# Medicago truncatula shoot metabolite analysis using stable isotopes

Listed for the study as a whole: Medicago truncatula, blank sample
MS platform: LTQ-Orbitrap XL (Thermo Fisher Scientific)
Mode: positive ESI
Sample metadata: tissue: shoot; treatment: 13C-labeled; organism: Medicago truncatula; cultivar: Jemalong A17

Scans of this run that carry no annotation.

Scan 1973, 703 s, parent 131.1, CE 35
73.0;6.2
86.0;100.0
87.0;83.6
101.1;6.4
104.0;14.5
105.1;8.0
115.0;13.6
116.0;4.7

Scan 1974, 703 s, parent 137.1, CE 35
81.1;4.1
90.0;100.0
95.0;5.4
119.0;8.0
120.0;7.7

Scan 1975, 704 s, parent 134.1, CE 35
87.0;100.0
88.0;30.0
116.1;8.0
117.0;5.3

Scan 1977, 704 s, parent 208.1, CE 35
73.9;49.6
102.0;32.0
120.0;39.2
145.1;29.6
146.1;100.0
161.0;22.5
162.0;39.7
190.1;52.6
191.2;92.7
193.3;15.9

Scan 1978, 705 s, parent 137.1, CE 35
81.1;4.1
90.0;100.0
95.1;5.9
118.9;8.4
120.1;5.8

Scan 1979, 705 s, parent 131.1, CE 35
73.0;13.3
86.0;100.0
87.0;93.4
101.0;7.1
104.1;19.3
105.1;9.4
115.0;20.0
116.1;8.0

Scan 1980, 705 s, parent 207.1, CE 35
74.1;36.2
102.1;19.8
120.0;30.3
145.1;60.4
146.1;27.1
151.0;11.8
161.0;52.4
165.1;12.9
189.1;25.1
190.1;100.0

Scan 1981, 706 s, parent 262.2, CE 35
245.0;100.0
247.2;6.5
262.3;4.9

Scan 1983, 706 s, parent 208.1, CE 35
73.9;44.9
102.0;32.6
120.0;35.6
145.1;28.2
146.1;82.7
161.2;25.4
162.1;43.3
167.0;16.8
190.1;55.0
191.1;100.0

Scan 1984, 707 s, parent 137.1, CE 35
90.0;100.0
95.0;5.1
118.9;6.9
119.9;6.9

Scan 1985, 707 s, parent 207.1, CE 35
74.0;41.2
102.1;20.8
120.0;30.1
145.1;65.2
146.1;32.6
151.1;11.9
161.0;54.8
165.1;15.8
189.1;33.2
190.2;100.0

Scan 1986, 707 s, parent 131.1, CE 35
73.0;14.0
86.0;80.6
87.0;100.0
88.0;4.8
89.1;4.7
101.1;10.7
104.0;26.4
105.0;13.4
115.0;23.9
116.1;9.5

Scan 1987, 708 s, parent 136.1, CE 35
89.0;100.0
90.0;35.5
118.0;18.1
119.1;18.0

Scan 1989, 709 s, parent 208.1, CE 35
74.0;45.2
102.0;27.1
120.0;35.7
145.1;31.7
146.1;88.0
161.0;23.1
162.1;45.8
167.1;31.3
190.1;57.4
191.1;100.0

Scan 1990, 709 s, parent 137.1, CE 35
89.9;100.0
95.0;5.6
118.9;7.3
120.0;7.0

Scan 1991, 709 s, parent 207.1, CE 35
74.0;40.2
102.1;20.7
120.0;30.2
145.1;64.1
146.1;36.8
151.0;15.2
161.1;50.3
165.1;21.5
189.1;37.9
190.1;100.0

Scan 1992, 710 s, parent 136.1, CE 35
89.0;100.0
90.1;39.5
108.1;4.4
117.9;12.4
119.0;18.9

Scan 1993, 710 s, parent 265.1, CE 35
120.0;45.6
122.1;30.6
186.2;25.6
205.1;30.9
221.1;23.4
222.2;37.2
237.2;76.9
239.3;62.7
249.2;100.0
250.2;23.0

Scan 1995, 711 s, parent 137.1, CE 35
81.1;7.3
89.0;28.9
90.0;100.0
91.0;5.7
95.1;6.1
117.8;5.4
119.0;16.7
120.1;8.7

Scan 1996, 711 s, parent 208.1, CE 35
74.0;40.0
102.0;22.6
120.1;36.8
146.1;100.0
162.0;56.7
163.2;6.3
167.1;28.3
185.0;15.8
190.0;20.2
191.2;94.6

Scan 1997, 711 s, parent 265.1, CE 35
120.1;35.4
122.1;26.5
124.1;38.3
205.1;32.4
222.1;37.6
237.2;73.2
238.1;19.0
239.2;46.5
249.2;100.0
250.2;27.5

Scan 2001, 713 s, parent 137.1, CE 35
81.0;6.1
89.0;30.2
90.0;100.0
91.1;5.3
95.0;6.2
117.9;4.7
119.0;14.5
120.0;9.0

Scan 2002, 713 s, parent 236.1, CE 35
148.2;26.8
191.9;16.1
193.1;23.5
196.2;44.3
209.2;36.3
210.2;100.0
213.9;21.6
219.2;19.7
220.1;47.8
223.1;39.6

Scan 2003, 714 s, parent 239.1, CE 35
133.0;23.0
148.0;45.0
149.2;26.6
196.2;19.6
197.2;44.9
209.2;21.5
210.2;45.1
211.2;24.8
221.1;100.0
223.3;23.8

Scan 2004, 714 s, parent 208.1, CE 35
74.0;44.2
102.0;25.2
120.1;31.8
146.1;100.0
162.1;51.3
163.1;8.6
167.0;23.6
184.9;12.6
190.2;34.1
191.1;98.8

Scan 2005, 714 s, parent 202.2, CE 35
62.0;7.4
102.0;100.0
146.2;8.0

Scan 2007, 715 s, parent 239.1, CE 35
195.2;66.7
196.1;42.8
197.1;36.7
209.3;41.1
210.3;100.0
217.0;38.2
219.9;73.8
221.1;90.9
222.1;64.1
223.2;38.7

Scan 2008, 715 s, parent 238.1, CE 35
147.3;23.3
148.2;23.8
192.1;20.3
193.3;35.8
196.0;51.1
209.4;31.2
210.3;100.0
213.4;33.2
220.2;47.2
223.1;34.4

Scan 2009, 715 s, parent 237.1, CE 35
86.1;12.1
179.2;14.1
190.9;19.2
192.0;10.5
196.0;12.7
212.5;59.7
213.3;55.2
219.1;100.0
220.2;11.0
221.2;15.4

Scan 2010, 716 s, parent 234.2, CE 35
169.0;16.7
187.4;7.3
188.4;18.5
189.2;12.9
201.8;6.6
210.0;68.0
210.9;100.0
211.7;9.2
216.4;27.0
217.0;88.0

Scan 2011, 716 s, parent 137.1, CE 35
90.0;100.0
95.0;5.5
119.0;6.7
120.0;5.5

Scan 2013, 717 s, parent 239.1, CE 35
149.2;40.1
193.0;50.4
195.2;50.1
196.9;38.3
210.2;44.3
213.9;54.7
220.2;65.5
221.1;100.0
222.2;53.7
223.3;47.8

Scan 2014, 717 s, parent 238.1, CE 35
147.1;23.9
148.2;23.9
190.8;13.5
196.2;36.0
209.2;27.6
210.3;100.0
213.5;32.8
219.4;30.6
220.2;27.0
223.2;39.6

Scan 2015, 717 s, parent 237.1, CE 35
147.1;15.7
190.0;26.0
191.0;18.3
196.1;16.6
212.4;100.0
213.1;60.4
213.8;33.1
216.6;12.9
218.3;11.1
219.1;63.9

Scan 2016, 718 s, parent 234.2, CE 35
169.0;12.5
170.4;4.0
188.4;15.7
189.3;10.4
201.9;5.5
210.0;58.9
210.9;80.2
211.7;9.8
216.9;100.0

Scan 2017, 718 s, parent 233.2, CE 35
168.1;12.1
186.5;5.5
187.8;14.6
188.8;5.8
191.9;16.5
209.0;19.9
209.9;58.8
210.7;10.2
215.4;20.3
216.0;100.0

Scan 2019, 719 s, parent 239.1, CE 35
147.2;38.5
148.1;51.1
149.1;42.3
193.2;49.3
196.1;54.4
210.2;56.1
220.1;51.3
221.1;100.0
222.1;55.8
223.3;38.0

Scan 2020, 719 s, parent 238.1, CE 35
147.1;29.9
148.2;48.8
191.5;30.1
193.0;45.1
196.1;63.1
209.2;30.2
210.2;100.0
213.8;42.3
220.1;54.5
223.2;51.7

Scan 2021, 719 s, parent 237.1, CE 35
86.1;12.9
147.1;15.5
190.1;21.6
191.0;27.2
191.7;13.2
212.0;40.6
212.9;100.0
213.8;31.7
219.1;69.3
220.2;16.3

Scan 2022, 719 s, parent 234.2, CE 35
169.0;13.9
186.3;4.0
187.8;14.4
188.8;15.5
189.7;5.4
201.8;4.4
210.0;53.1
210.9;81.7
211.7;9.9
216.9;100.0

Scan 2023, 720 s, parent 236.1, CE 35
86.1;8.2
174.4;5.4
189.5;11.2
190.2;11.2
202.9;6.8
211.8;100.0

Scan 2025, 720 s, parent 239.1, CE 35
148.1;53.9
149.2;42.2
193.1;35.1
195.2;43.4
209.2;38.4
210.2;68.3
220.1;56.4
221.2;100.0
222.2;39.2
223.2;36.1

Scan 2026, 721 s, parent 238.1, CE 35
147.1;39.3
148.1;54.1
196.2;49.9
209.2;42.1
210.1;100.0
213.4;57.0
214.1;22.2
219.3;30.3
220.1;49.1
223.3;41.1

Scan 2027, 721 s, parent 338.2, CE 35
152.1;7.3
170.1;7.7
320.2;100.0

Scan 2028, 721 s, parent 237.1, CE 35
146.1;20.2
147.2;25.6
190.2;21.0
191.3;14.1
195.4;15.7
212.3;100.0
213.2;30.2
213.9;12.1
219.1;66.1
221.2;15.1

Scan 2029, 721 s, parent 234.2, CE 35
168.9;15.5
187.4;8.3
188.4;16.1
189.3;15.2
210.0;71.6
210.9;100.0
211.6;8.9
216.3;20.2
217.0;96.2
225.1;6.7

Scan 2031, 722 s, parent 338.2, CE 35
152.1;11.0
170.1;13.2
302.1;11.3
303.0;11.8
318.5;4.8
319.4;25.7
320.3;100.0
321.2;14.5

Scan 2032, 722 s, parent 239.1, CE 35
74.0;21.4
133.1;17.6
147.1;18.7
148.1;100.0
149.1;62.7
196.3;17.9
209.0;20.1
210.2;47.9
211.2;30.3
221.2;57.0

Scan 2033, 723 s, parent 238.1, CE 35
147.1;47.3
148.1;66.7
149.2;21.3
193.2;18.0
196.2;42.2
209.1;33.5
210.2;100.0
213.7;26.0
220.1;47.0
223.1;36.7

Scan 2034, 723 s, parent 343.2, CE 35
159.1;4.8
177.2;5.7
326.3;22.5
327.3;100.0

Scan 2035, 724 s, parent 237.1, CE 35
146.1;25.6
147.1;47.1
148.2;27.6
191.0;24.1
212.3;47.0
213.2;23.9
214.0;21.1
219.1;100.0
220.4;26.2
221.2;29.8

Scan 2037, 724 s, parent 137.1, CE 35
81.1;5.8
89.0;29.3
90.0;100.0
91.0;5.1
95.1;6.0
117.9;5.3
119.0;14.7
120.0;9.7

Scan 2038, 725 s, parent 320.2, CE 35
107.1;98.6
108.2;29.3
136.1;41.7
152.2;21.5
212.2;17.0
273.9;34.1
275.1;100.0
302.3;88.1
303.1;69.9
305.3;18.4

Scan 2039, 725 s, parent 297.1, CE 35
129.0;62.5
130.1;6.5
191.1;19.9
251.1;100.0
261.1;12.3
268.6;13.2
278.3;6.3
279.2;65.1
280.3;11.9
281.2;13.6

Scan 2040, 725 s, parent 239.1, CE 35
74.1;21.3
133.1;16.8
147.1;24.3
148.1;100.0
149.2;71.7
197.2;17.9
209.3;17.0
210.2;31.1
211.2;18.0
221.1;58.6

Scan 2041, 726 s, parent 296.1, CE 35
129.1;100.0
190.1;26.2
225.3;11.2
249.3;13.8
250.2;48.5
251.3;24.4
267.3;14.6
277.3;18.5
278.2;63.7
286.8;13.4

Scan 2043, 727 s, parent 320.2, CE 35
107.0;100.0
272.9;7.9
274.0;75.6
275.0;55.9
279.0;7.6
299.3;9.8
300.5;8.0
301.2;28.1
302.1;29.6
303.0;48.6

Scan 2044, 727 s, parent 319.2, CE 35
107.0;100.0
257.3;8.2
272.2;6.7
273.4;39.3
274.1;83.6
291.3;6.9
296.6;7.8
299.2;6.9
301.2;49.0
302.2;14.6

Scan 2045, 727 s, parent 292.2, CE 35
107.0;13.9
274.4;22.2
275.1;100.0

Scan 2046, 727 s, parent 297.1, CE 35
129.0;100.0
130.0;6.0
191.1;24.2
230.1;6.7
251.1;39.3
255.8;6.4
261.1;13.0
279.2;42.3
280.2;7.7
281.3;6.5

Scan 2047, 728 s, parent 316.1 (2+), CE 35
134.0;66.1
135.1;85.8
277.4;52.4
283.9;78.0
307.1;94.6
307.9;76.5
363.2;62.5
364.2;100.0
365.2;47.5
497.2;57.3

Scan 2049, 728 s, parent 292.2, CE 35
107.1;30.3
273.5;20.7
274.2;100.0
275.1;85.4

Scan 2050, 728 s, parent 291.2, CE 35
107.1;15.3
273.4;21.7
274.1;100.0

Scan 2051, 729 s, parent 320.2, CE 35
107.0;94.8
108.0;4.0
220.8;4.1
274.0;26.8
275.1;100.0
302.1;12.9
303.1;20.9
311.6;6.9

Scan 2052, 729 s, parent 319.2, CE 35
107.0;100.0
213.0;5.2
273.3;24.1
274.1;76.8
283.2;4.1
289.3;4.3
299.2;12.8
301.2;18.6
302.0;5.6
310.1;7.7

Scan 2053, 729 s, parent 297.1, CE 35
129.0;100.0
130.0;9.2
191.1;18.1
230.0;5.3
251.2;20.9
261.1;14.1
266.3;4.3
279.2;20.7
281.3;14.6
297.2;5.1

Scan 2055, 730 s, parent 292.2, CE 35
107.0;31.7
273.5;21.9
274.1;78.4
275.0;100.0

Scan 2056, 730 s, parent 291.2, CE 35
107.0;11.6
273.9;100.0

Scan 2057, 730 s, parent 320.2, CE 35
107.1;100.0
108.1;7.0
273.9;20.8
275.1;98.4
302.3;13.0
303.2;11.3

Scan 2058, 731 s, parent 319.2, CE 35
107.1;100.0
273.0;25.3
274.1;91.3
299.1;15.8
300.5;5.3
301.3;18.3
302.1;7.0

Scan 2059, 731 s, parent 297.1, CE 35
129.1;100.0
161.3;5.2
191.2;25.2
251.0;16.7
255.2;5.4
261.1;12.2
266.3;4.8
274.1;5.2
279.1;31.9
280.4;6.3

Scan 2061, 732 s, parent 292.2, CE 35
107.0;28.0
273.5;17.7
274.2;90.0
275.0;100.0

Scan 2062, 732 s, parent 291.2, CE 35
107.1;15.5
273.3;16.7
274.0;100.0

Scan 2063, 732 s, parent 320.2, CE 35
107.0;100.0
108.0;5.2
273.5;5.4
274.2;36.5
275.1;89.5
301.5;5.7
302.3;21.3
303.1;19.5
310.8;5.0
320.2;4.4

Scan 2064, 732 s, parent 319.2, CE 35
107.1;100.0
256.1;6.1
273.2;34.4
274.1;88.7
276.3;5.3
283.2;6.5
299.1;7.5
300.6;8.5
301.4;20.1
302.3;15.3

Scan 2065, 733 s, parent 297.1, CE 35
129.1;100.0
190.2;5.8
191.1;21.7
251.2;21.9
252.2;6.5
261.1;17.6
278.5;8.9
279.2;29.2
280.2;9.0
281.2;13.0

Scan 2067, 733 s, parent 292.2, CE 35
107.1;29.8
273.5;20.7
274.2;100.0
275.1;96.3

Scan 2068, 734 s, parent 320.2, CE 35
107.1;100.0
152.2;9.5
257.0;6.9
274.1;21.5
275.1;76.8
277.3;6.3
279.1;6.4
301.5;8.4
302.3;26.4
303.2;24.8

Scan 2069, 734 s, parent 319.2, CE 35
107.1;84.5
256.3;5.5
259.2;6.7
272.9;13.6
274.0;100.0
283.1;6.7
299.0;12.6
301.1;51.4
302.1;26.4
310.3;7.7

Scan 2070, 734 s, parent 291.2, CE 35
107.1;11.6
273.9;100.0

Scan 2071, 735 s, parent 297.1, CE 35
129.1;92.0
191.1;21.3
251.2;31.3
261.2;14.5
268.2;8.9
273.8;11.1
279.2;100.0
280.2;16.3
281.3;17.0
287.9;11.3

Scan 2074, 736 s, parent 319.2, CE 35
107.1;82.1
263.4;7.9
269.5;8.6
272.7;9.9
274.0;100.0
283.1;11.3
284.1;9.6
299.0;15.5
301.2;68.9
302.1;44.4

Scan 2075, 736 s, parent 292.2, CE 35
107.0;11.9
274.3;20.2
275.1;100.0

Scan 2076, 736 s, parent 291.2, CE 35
107.0;13.8
172.1;5.0
273.3;25.7
274.1;100.0

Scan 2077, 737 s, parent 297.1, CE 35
129.0;59.1
191.1;11.8
239.3;8.8
251.1;46.4
252.2;12.6
256.2;9.4
261.1;19.1
279.1;100.0
280.1;29.4
281.2;29.7

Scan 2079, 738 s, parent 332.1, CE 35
163.1;6.2
164.2;7.5
180.2;5.6
181.1;13.9
182.2;13.0
197.2;27.1
198.2;94.1
199.1;100.0
313.2;6.1
314.2;8.5

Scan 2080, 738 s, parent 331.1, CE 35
163.1;5.5
180.1;11.0
181.1;12.9
182.1;4.6
197.2;70.8
198.1;100.0
199.1;38.4
239.1;5.8
240.2;4.5
313.1;16.6

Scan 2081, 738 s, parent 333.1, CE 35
164.1;5.6
182.1;11.8
198.3;9.4
199.1;100.0
200.2;4.2
315.2;7.7

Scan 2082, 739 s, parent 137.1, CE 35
90.0;100.0
91.0;13.5

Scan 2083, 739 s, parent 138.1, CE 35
91.0;100.0

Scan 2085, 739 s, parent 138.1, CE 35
90.0;70.2
91.1;100.0

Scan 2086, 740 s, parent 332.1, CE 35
163.1;5.6
164.1;4.6
181.1;14.3
182.1;8.6
197.3;6.1
198.2;100.0
199.1;65.7
240.1;5.3
314.2;10.4

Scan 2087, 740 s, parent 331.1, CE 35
162.0;4.3
163.0;6.9
180.1;11.2
181.1;14.3
182.1;5.1
197.2;67.9
198.1;100.0
199.1;39.4
240.1;4.7
313.2;15.6

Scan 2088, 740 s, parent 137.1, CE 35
90.0;100.0
91.0;15.3

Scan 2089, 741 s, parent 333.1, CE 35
164.1;5.4
182.1;12.9
198.2;10.2
199.2;100.0
241.2;4.4
315.3;7.5

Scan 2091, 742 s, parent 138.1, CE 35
90.1;66.4
91.1;100.0

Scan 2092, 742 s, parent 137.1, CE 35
90.0;100.0
91.1;16.8

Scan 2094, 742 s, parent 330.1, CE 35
163.0;5.8
164.2;4.3
181.1;13.5
182.1;8.8
198.1;100.0
199.1;69.2
240.1;5.2
314.3;15.3

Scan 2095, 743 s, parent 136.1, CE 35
89.0;100.0
90.1;47.0
119.0;4.9

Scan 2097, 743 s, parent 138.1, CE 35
90.0;62.1
91.0;100.0
